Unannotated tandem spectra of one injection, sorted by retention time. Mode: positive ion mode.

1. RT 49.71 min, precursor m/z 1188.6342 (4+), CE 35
840.515:13
1080.948:21
1081.580:7
1101.748:10
1106.389:4
1134.466:10
1151.796:3
1156.397:8
1256.298:21
1305.248:100
1412.798:5
1474.613:6
1512.858:5
1948.219:7

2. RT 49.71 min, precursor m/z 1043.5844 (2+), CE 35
827.457:73
1025.721:22
1259.825:100
1932.072:40
1937.843:31
1941.761:28
1954.568:28
1955.954:91
1957.240:24
1964.725:31
1970.809:77
1982.451:21
1998.046:23
1998.799:29

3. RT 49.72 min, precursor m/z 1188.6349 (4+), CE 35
1470.812:10
1843.658:20
1925.123:11
1927.452:31
1953.896:41
1957.635:15
1971.781:75
1977.567:27
1979.172:28
1979.779:15
1988.817:16
1990.236:60
1994.620:16
1997.400:100

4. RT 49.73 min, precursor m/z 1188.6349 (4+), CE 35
840.561:12
841.552:4
1081.013:26
1081.811:3
1101.736:11
1134.567:9
1151.868:3
1156.404:7
1256.162:22
1304.663:6
1305.296:100
1474.765:8
1512.529:9
1998.267:5

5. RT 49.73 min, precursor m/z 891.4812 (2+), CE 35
475.351:3
608.413:2
626.321:4
707.474:34
708.425:3
725.417:57
808.181:3
816.979:7
908.383:2
1057.544:100
1156.609:8
1179.516:2
1255.583:3
1307.652:6

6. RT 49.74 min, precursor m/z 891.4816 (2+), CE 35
681.336:6
696.985:6
707.637:28
725.470:38
807.993:28
816.950:12
1053.634:8
1057.638:100
1134.815:6
1277.812:5
1451.715:6
1732.647:6
1774.555:7
1775.930:9

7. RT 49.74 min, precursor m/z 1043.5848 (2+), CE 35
1848.226:41
1849.093:48
1901.682:74
1949.516:100
1951.233:44
1963.282:45
1968.268:90
1982.932:69
1986.120:37
1987.724:85
1990.517:43
1992.386:64
1998.279:89
1999.246:79

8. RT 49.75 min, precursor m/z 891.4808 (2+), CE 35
464.341:15
567.455:22
690.701:24
707.524:82
725.566:84
758.426:16
808.080:16
832.809:20
1057.525:98
1063.819:14
1489.600:15
1614.438:22
1735.602:100
1752.003:27

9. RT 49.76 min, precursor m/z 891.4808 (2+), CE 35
475.374:3
626.432:5
707.403:32
708.498:3
725.422:51
808.047:3
816.932:8
908.572:2
1057.603:100
1058.620:2
1156.561:6
1255.552:2
1289.892:2
1307.692:6

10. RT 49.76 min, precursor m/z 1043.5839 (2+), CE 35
1922.122:17
1949.182:16
1959.954:12
1962.024:12
1965.335:13
1967.492:15
1972.011:11
1975.100:40
1976.661:100
1986.560:10
1987.600:12
1988.432:26
1997.724:18
1998.801:28

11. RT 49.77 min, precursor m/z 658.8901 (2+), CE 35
292.160:16
364.368:11
533.303:11
556.991:33
574.375:83
575.451:9
743.443:100
744.510:14
784.544:25
897.584:45
953.566:9
1025.738:63
1026.704:13
1112.786:19

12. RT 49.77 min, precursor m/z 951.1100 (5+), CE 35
979.069:28
1212.353:18
1305.078:16
1869.573:27
1912.484:21
1929.786:32
1938.694:100
1951.190:47
1965.375:29
1984.027:19
1991.359:31
1993.762:51
1994.881:45
1998.752:20

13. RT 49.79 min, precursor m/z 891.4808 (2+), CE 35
494.434:36
580.268:46
584.623:47
725.510:34
746.441:48
759.490:41
790.608:40
799.437:100
1179.597:50
1290.072:88
1723.292:41
1731.248:44
1747.546:42
1766.725:52

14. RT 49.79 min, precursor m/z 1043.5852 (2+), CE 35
827.502:17
1259.628:27
1848.530:17
1877.755:21
1929.968:100
1942.246:27
1959.647:17
1961.040:64
1970.721:19
1978.049:69
1981.123:24
1993.327:21
1994.049:75
1998.954:27

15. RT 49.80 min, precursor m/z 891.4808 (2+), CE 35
608.421:2
626.422:6
707.457:37
708.545:2
725.406:59
807.926:4
816.909:6
908.521:2
1057.568:100
1058.562:3
1156.606:10
1255.539:4
1307.850:5

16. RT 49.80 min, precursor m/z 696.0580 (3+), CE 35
245.155:11
580.931:26
583.436:39
630.514:100
827.494:77
921.521:19
926.554:10
1032.572:9
1160.619:9
1259.716:51
1974.515:14
1979.954:27
1990.204:9
1994.285:12

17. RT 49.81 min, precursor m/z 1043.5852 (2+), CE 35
827.497:53
828.506:35
926.515:22
1161.672:13
1241.684:15
1242.684:17
1259.671:67
1260.696:100
1842.407:14
1843.104:22
1986.577:22
1989.346:16
1996.118:10
1998.966:11

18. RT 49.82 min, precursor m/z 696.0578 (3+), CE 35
245.185:12
580.803:21
583.425:49
630.450:100
682.355:13
827.477:81
828.535:16
921.646:19
1032.648:16
1160.665:16
1259.643:64
1260.808:12
1972.532:10
1984.669:11

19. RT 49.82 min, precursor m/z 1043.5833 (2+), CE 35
1896.844:59
1914.253:46
1939.595:42
1948.425:43
1954.877:58
1960.472:95
1964.518:63
1966.428:69
1976.832:62
1979.600:100
1984.633:76
1990.448:36
1995.751:38
1996.508:66

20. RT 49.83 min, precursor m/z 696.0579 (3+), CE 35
245.254:12
580.763:23
583.400:47
630.375:100
682.463:9
827.476:97
921.456:28
926.520:10
1032.607:14
1061.650:10
1160.699:16
1259.680:62
1968.584:8
1993.238:23

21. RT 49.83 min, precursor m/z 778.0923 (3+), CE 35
630.344:72
1073.486:80
1259.619:63
1793.444:29
1868.523:50
1931.695:32
1950.855:61
1967.581:100
1968.213:38
1976.169:34
1981.073:69
1997.932:63
1999.021:43
1999.842:31

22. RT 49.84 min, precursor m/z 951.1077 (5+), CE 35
1751.655:14
1894.322:15
1921.993:14
1928.683:20
1952.411:100
1954.792:22
1957.026:30
1960.875:42
1965.009:16
1966.085:13
1971.444:21
1979.157:18
1989.368:33
1994.022:17

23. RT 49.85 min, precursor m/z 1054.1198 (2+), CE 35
898.688:17
939.312:86
941.385:19
956.535:30
995.802:100
1013.498:20
1094.821:20
1151.806:48
1152.938:16
1264.822:21
1365.837:17
1460.934:44
1462.093:20
1667.021:31

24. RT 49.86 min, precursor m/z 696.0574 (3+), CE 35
245.141:19
580.904:29
583.438:41
630.399:100
827.507:80
828.494:9
912.758:10
921.628:36
926.485:10
1032.600:12
1160.670:14
1259.671:56
1260.719:12
1989.419:10

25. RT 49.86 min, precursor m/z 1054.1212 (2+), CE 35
898.684:24
939.105:80
941.018:23
956.569:37
995.597:100
1013.515:27
1094.775:27
1151.820:57
1209.722:27
1264.927:27
1460.953:58
1666.953:48
1973.397:29
1995.828:24

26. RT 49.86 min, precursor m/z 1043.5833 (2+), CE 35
827.573:27
828.538:13
1259.885:31
1260.808:32
1882.873:14
1924.001:20
1948.872:100
1950.239:19
1969.001:14
1972.864:19
1976.101:17
1980.793:52
1990.583:33
1994.988:34

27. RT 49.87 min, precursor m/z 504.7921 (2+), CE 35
277.183:3
394.343:7
425.220:8
439.212:67
487.221:3
495.712:4
522.285:5
615.384:16
732.485:4
778.516:15
877.421:100

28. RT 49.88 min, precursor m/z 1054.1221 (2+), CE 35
898.712:20
939.332:67
940.956:18
956.536:33
995.860:100
1013.567:20
1094.776:24
1151.789:57
1152.899:19
1209.704:22
1365.754:20
1460.943:52
1461.962:24
1666.983:34

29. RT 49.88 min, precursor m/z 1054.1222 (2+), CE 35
898.718:28
939.039:86
941.016:20
956.509:44
995.589:100
1013.615:27
1094.754:35
1151.864:71
1209.599:27
1264.902:30
1365.775:30
1461.057:75
1667.067:47
1989.036:54

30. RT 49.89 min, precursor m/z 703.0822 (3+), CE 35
441.353:3
588.842:3
626.404:11
664.233:97
666.019:3
683.439:3
834.175:23
882.728:3
939.227:100
940.310:4
995.788:56
1932.235:6
1947.568:3
1977.121:5

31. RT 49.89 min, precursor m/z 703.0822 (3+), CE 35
588.684:5
626.367:12
664.074:96
664.895:5
834.097:16
882.538:5
939.069:100
995.573:58
1944.744:6
1974.085:10
1975.472:7
1981.830:9
1991.168:17
1996.234:16

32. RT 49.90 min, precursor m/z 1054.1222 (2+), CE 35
898.615:17
938.987:37
939.676:68
941.614:14
956.508:28
995.979:100
996.761:20
1094.772:20
1151.816:39
1152.811:29
1460.934:32
1462.002:38
1666.928:19
1667.983:27

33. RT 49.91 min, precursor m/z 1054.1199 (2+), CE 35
898.636:22
939.287:78
956.507:26
995.801:100
1013.543:16
1094.755:18
1151.825:48
1152.894:16
1209.629:17
1264.853:17
1365.731:14
1460.986:44
1461.985:27
1667.016:26

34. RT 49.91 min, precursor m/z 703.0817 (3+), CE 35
441.360:3
588.766:4
626.370:13
654.899:5
664.155:99
665.128:5
666.280:3
683.382:4
834.164:25
939.206:100
995.758:63
1983.302:6
1988.045:5
1993.417:4

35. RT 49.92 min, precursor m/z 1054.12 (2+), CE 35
898.627:18
939.066:78
941.120:18
956.464:33
995.570:100
1013.530:20
1094.801:29
1151.744:64
1209.723:14
1264.924:20
1365.781:21
1461.022:62
1666.899:37
1962.294:11

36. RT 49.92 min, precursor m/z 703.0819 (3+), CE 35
441.371:3
626.382:10
654.756:4
664.066:100
665.544:4
666.795:3
683.435:6
833.989:22
939.074:88
995.590:44
1980.103:3
1984.630:4
1993.111:3
1998.788:5

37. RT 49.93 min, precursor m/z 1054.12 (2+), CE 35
898.678:15
939.604:77
941.292:20
956.537:29
957.498:13
996.104:100
1013.540:14
1094.756:21
1151.812:37
1152.802:25
1460.989:32
1462.026:29
1667.005:23
1668.080:21

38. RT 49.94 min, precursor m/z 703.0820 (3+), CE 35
588.737:5
626.518:12
654.640:3
664.157:100
683.459:4
834.141:17
939.256:85
995.746:63
1974.100:2
1979.428:4
1982.999:7
1985.428:5
1992.931:6
1994.006:6

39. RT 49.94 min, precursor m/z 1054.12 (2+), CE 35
898.683:17
939.342:79
940.195:15
941.382:20
956.586:26
995.876:100
996.674:20
1151.812:42
1152.834:27
1460.964:32
1461.976:29
1666.992:20
1668.026:19
1982.605:18

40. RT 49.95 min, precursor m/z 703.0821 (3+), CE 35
547.992:3
576.513:3
588.695:3
626.291:11
654.684:3
664.116:90
683.500:4
834.110:18
939.036:100
939.943:4
995.591:50
1936.273:3
1965.965:6
1982.725:16

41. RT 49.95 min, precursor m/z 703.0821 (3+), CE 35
441.377:2
576.677:2
588.851:3
626.477:12
654.928:4
664.277:98
665.333:3
683.546:3
833.986:12
834.678:7
939.357:100
995.844:54
996.639:4
1959.344:3

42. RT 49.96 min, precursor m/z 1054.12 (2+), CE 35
939.487:84
940.203:62
941.718:36
956.560:30
957.549:34
996.028:100
996.708:84
1095.741:24
1151.741:37
1152.811:61
1460.959:27
1461.997:62
1463.032:30
1668.073:39

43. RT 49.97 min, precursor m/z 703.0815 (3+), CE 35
626.481:12
654.982:2
664.252:100
665.485:2
683.535:3
834.176:19
882.759:2
939.355:95
941.104:3
995.804:62
996.620:3
1920.678:3
1991.574:7
1999.891:74

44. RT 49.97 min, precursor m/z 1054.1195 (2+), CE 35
939.769:100
941.905:21
956.517:18
957.594:22
996.013:51
996.768:74
1151.824:23
1152.814:43
1461.201:18
1462.042:38
1463.027:27
1668.002:21
1668.969:21
1961.873:22

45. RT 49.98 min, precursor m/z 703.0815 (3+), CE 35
626.604:13
655.164:4
664.412:100
665.297:6
834.346:17
835.082:5
939.432:77
940.167:15
995.976:40
996.707:15
1945.537:5
1946.926:6
1957.325:7
1962.970:23

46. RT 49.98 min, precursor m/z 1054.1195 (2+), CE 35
940.013:21
940.703:47
942.407:21
997.081:100
1152.817:22
1153.801:26
1461.991:14
1463.001:18
1463.962:19
1669.109:16
1670.096:20
1965.047:19
1983.962:24
1989.093:15

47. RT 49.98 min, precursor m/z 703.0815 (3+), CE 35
626.777:12
655.108:3
664.001:5
664.604:100
683.806:3
833.979:3
834.803:14
939.555:67
940.214:26
996.046:33
996.684:22
1956.745:8
1970.516:6
1996.812:3

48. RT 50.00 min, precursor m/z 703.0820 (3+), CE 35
441.376:3
626.477:15
654.885:5
664.284:100
834.256:19
939.099:50
939.708:52
995.883:50
996.661:4
1961.388:4
1986.277:10
1987.857:6
1990.756:8
1998.815:3

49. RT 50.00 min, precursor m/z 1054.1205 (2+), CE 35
939.492:35
940.172:50
956.470:16
957.567:20
996.405:100
1151.734:19
1152.818:36
1153.767:17
1461.992:35
1463.048:26
1668.021:19
1669.015:20
1977.083:20
1999.749:17

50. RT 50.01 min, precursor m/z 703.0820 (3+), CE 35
588.831:3
626.672:11
655.175:3
664.380:100
833.985:6
834.660:10
939.410:72
940.170:16
995.636:18
996.301:35
1954.354:7
1959.738:4
1978.255:3
1993.839:18

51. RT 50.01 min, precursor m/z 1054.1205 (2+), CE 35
899.611:12
939.991:47
940.741:58
942.401:14
957.598:23
996.918:100
997.784:13
1152.779:26
1153.760:27
1462.132:23
1463.040:25
1463.961:21
1669.051:19
1669.968:16

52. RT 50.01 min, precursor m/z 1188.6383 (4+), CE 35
1080.706:6
1255.731:4
1304.815:28
1474.346:6
1968.934:11
1974.523:100
1975.812:7
1979.130:6
1988.862:4
1990.929:6
1992.189:5
1996.043:9
1997.896:20
1999.887:4

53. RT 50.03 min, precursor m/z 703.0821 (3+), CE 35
588.891:3
626.578:11
655.019:3
664.386:100
683.737:3
834.326:16
835.160:2
939.413:85
940.162:15
995.601:18
996.254:39
1988.969:6
1996.909:9
1998.427:3

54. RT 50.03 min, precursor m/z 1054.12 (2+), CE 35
939.976:46
940.617:69
942.393:18
958.582:17
996.555:46
997.183:100
1095.776:19
1152.755:31
1153.746:30
1461.954:22
1462.978:34
1463.947:30
1669.013:33
1669.983:28

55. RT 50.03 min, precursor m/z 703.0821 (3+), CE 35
589.048:3
626.773:11
664.555:100
684.065:4
834.470:11
835.124:6
939.534:51
940.198:37
996.094:32
996.802:23
1899.553:7
1983.876:3
1992.567:3
1999.359:6

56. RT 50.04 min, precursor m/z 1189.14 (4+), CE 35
840.656:24
1304.651:100
1889.925:57
1909.270:31
1935.523:75
1939.573:36
1954.358:29
1963.870:28
1972.248:63
1974.193:45
1977.628:86
1978.490:57
1994.245:27
1996.808:42

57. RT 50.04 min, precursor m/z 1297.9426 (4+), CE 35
1151.849:20
1221.878:21
1259.667:23
1726.976:32
1908.697:26
1942.541:27
1961.883:22
1965.625:29
1972.004:27
1981.065:32
1984.337:25
1987.219:40
1992.720:26
1997.446:100

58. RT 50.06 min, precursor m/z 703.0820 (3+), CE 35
626.752:13
655.159:4
664.541:100
666.595:3
683.726:4
834.436:15
835.111:4
939.564:54
940.225:32
996.104:37
996.749:22
1898.910:2
1920.366:2
1999.877:3

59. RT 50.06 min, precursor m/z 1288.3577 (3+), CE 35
1057.550:19
1403.791:43
1898.801:16
1904.527:17
1934.706:16
1953.779:17
1958.221:24
1968.211:16
1973.967:49
1975.556:19
1984.339:18
1985.133:50
1994.427:100
1997.804:34

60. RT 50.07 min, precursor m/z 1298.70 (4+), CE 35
1260.816:21
1378.331:27
1461.167:19
1572.498:23
1924.759:23
1937.177:49
1954.830:18
1962.955:48
1966.013:28
1973.782:19
1986.742:30
1990.921:24
1997.172:71
1998.497:100

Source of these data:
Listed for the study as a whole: food metagenome, blank sample
MS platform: LTQ-FT (Thermo Fisher Scientific)
Sample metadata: food: Yogurt; organism: food metagenome
Project: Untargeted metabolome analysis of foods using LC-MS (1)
